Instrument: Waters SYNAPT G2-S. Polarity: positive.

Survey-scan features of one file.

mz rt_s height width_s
292.084 363 4.3e2 6
759.218 364 9.7e2 16
610.177 364 6.3e2 9
126.022 364 3.9e2 7
155.082 365 1.3e3 18
152.057 365 8.9e2 12
759.226 365 8.7e2 9
685.202 365 8.1e2 41
307.099 365 5.0e2 9
834.231 366 4.0e2 18
113.023 367 2.1e3 5
229.129 367 1.5e3 6
311.037 367 8.5e2 6
327.011 367 5.2e2 6
275.160 368 1.1e3 8
334.176 368 6.7e2 5
154.059 368 4.9e2 3
222.160 369 4.8e2 22
184.096 369 4.0e2 15
261.123 370 1.5e3 6
198.124 370 7.5e2 21
271.127 371 4.2e2 7
189.087 373 2.1e3 8
397.147 373 7.4e2 7
343.063 373 6.4e2 7
170.033 373 5.9e2 23
381.173 373 4.7e2 9
319.133 373 4.3e2 5
224.092 374 6.7e2 7
265.155 375 1.0e3 11
239.140 375 8.3e2 8
134.096 375 6.9e2 6
241.129 375 6.7e2 11
325.089 376 1.1e3 5
686.195 376 4.7e2 7
162.465 376 4.3e2 6
447.091 377 2.0e3 9
154.134 377 5.7e2 17
143.034 377 5.5e2 21
269.124 377 5.2e2 8
132.065 377 4.1e2 22
592.296 379 8.3e2 8
136.048 379 8.2e2 19
346.055 380 5.2e2 10
263.146 381 1.8e3 16
133.073 381 5.8e2 17
114.066 382 1.2e3 19
115.050 382 5.5e2 5
152.057 383 8.7e2 7
395.096 383 8.6e2 12
203.139 383 8.2e2 8
264.159 383 7.6e2 7
100.076 383 5.2e2 23
174.124 383 4.0e2 5
244.129 384 8.6e2 14
168.066 384 6.5e2 6
169.036 385 8.9e2 5
109.076 385 6.6e2 11
266.151 386 6.4e2 6
192.123 386 4.7e2 12
281.099 387 8.4e2 6
486.500 387 5.8e2 9
833.235 387 5.5e2 10
189.087 389 1.7e3 6
760.216 389 7.5e2 13
335.100 390 1.2e3 9
382.110 390 5.9e2 7
382.079 390 5.1e2 4
156.066 390 5.0e2 7
143.082 390 4.5e2 11
243.145 391 1.0e3 8
128.070 391 7.3e2 8
283.139 391 6.2e2 7
146.081 391 5.1e2 9
687.201 391 4.7e2 36
138.055 391 4.4e2 13
297.478 391 4.3e2 3
231.159 391 4.1e2 9
271.059 392 1.9e3 5
279.134 392 1.8e3 11
180.102 392 1.4e3 11
221.128 392 8.7e2 10
144.113 392 6.6e2 12
297.785 392 5.0e2 5
141.066 392 4.4e2 11
304.102 392 4.0e2 5
126.055 393 2.2e3 9
251.139 393 1.6e3 22
319.126 393 1.6e3 10
211.145 393 9.4e2 7
297.685 393 4.9e2 10
159.077 393 4.8e2 12
297.774 393 4.3e2 6
164.107 393 4.2e2 9
167.070 394 8.3e2 6
297.780 394 5.5e2 10
112.076 396 5.2e2 15
228.068 396 3.9e2 11
111.055 397 9.1e2 7
410.104 397 8.7e2 8
257.081 397 5.4e2 6
592.296 398 1.7e3 5
432.086 398 1.1e3 6
448.060 398 1.0e3 7
245.113 398 6.1e2 11
612.183 398 4.2e2 26
307.078 399 6.2e2 8
238.144 399 6.2e2 6
459.476 399 4.8e2 9
156.102 400 2.0e3 6
273.109 400 1.1e3 6
175.108 400 7.2e2 12
332.133 400 7.1e2 5
310.177 400 5.2e2 4
138.092 400 4.7e2 5
315.166 400 4.2e2 7
145.050 401 1.8e3 10
141.067 401 1.1e3 5
273.181 401 1.1e3 11
360.202 401 6.8e2 5
260.125 401 6.3e2 9
208.097 401 4.8e2 11
367.149 402 2.1e3 9
130.098 402 1.9e3 7
295.165 402 1.5e3 10
286.175 402 1.1e3 9
289.090 402 5.2e2 9
143.081 402 4.9e2 33
212.092 403 1.7e3 9
270.065 403 1.4e3 8
163.060 403 1.2e3 11
142.086 403 1.0e3 11
325.112 403 7.9e2 8
508.275 403 6.6e2 6
252.054 403 6.3e2 6
216.123 403 5.0e2 8
237.124 403 4.5e2 14
345.091 403 4.0e2 6
281.113 405 1.1e3 9
298.092 405 9.3e2 6
152.037 405 8.5e2 6
243.065 405 4.7e2 6
219.134 405 4.1e2 11
247.165 406 1.2e3 14
171.065 406 1.2e3 8
116.070 406 1.1e3 26
347.096 406 9.2e2 7
323.160 406 8.1e2 6
258.097 406 6.8e2 9
302.148 406 6.0e2 6
758.220 407 1.8e3 29
289.175 407 1.5e3 8
317.080 407 7.0e2 4
271.061 407 5.7e2 8
115.086 407 5.0e2 16
158.081 408 1.8e3 17
176.092 408 9.6e2 6
254.102 408 9.1e2 13
182.081 408 7.9e2 11
219.047 408 6.8e2 6
235.109 408 6.5e2 8
178.951 408 3.9e2 4
244.129 409 1.2e3 6
311.159 409 1.1e3 6
610.188 410 5.3e2 10
410.103 411 1.9e3 6
335.072 411 1.6e3 5
432.086 411 1.6e3 4
154.050 411 1.4e3 6
283.129 411 1.3e3 6
305.160 411 1.1e3 7
289.139 411 7.7e2 7
242.158 411 7.7e2 32
307.077 411 6.9e2 7
610.183 411 6.9e2 61
338.171 411 5.7e2 8
191.048 411 5.2e2 3
287.070 411 4.0e2 5
327.095 411 4.0e2 6
333.119 411 3.9e2 12
759.220 412 1.2e3 37
422.102 412 1.2e3 20
224.127 412 1.1e3 7
213.123 412 8.6e2 17
341.171 413 1.0e3 5
201.123 413 9.8e2 26
196.097 413 9.0e2 9
230.113 413 8.6e2 21
332.206 413 7.7e2 8
100.076 413 6.0e2 16
199.120 413 3.9e2 15
166.086 414 1.5e3 19
342.191 414 4.8e2 20
182.092 414 4.1e2 16
120.081 414 3.9e2 24
200.103 415 2.2e3 16
149.026 415 1.8e3 9
157.097 415 9.6e2 11
291.145 415 8.4e2 7
175.119 415 6.9e2 16
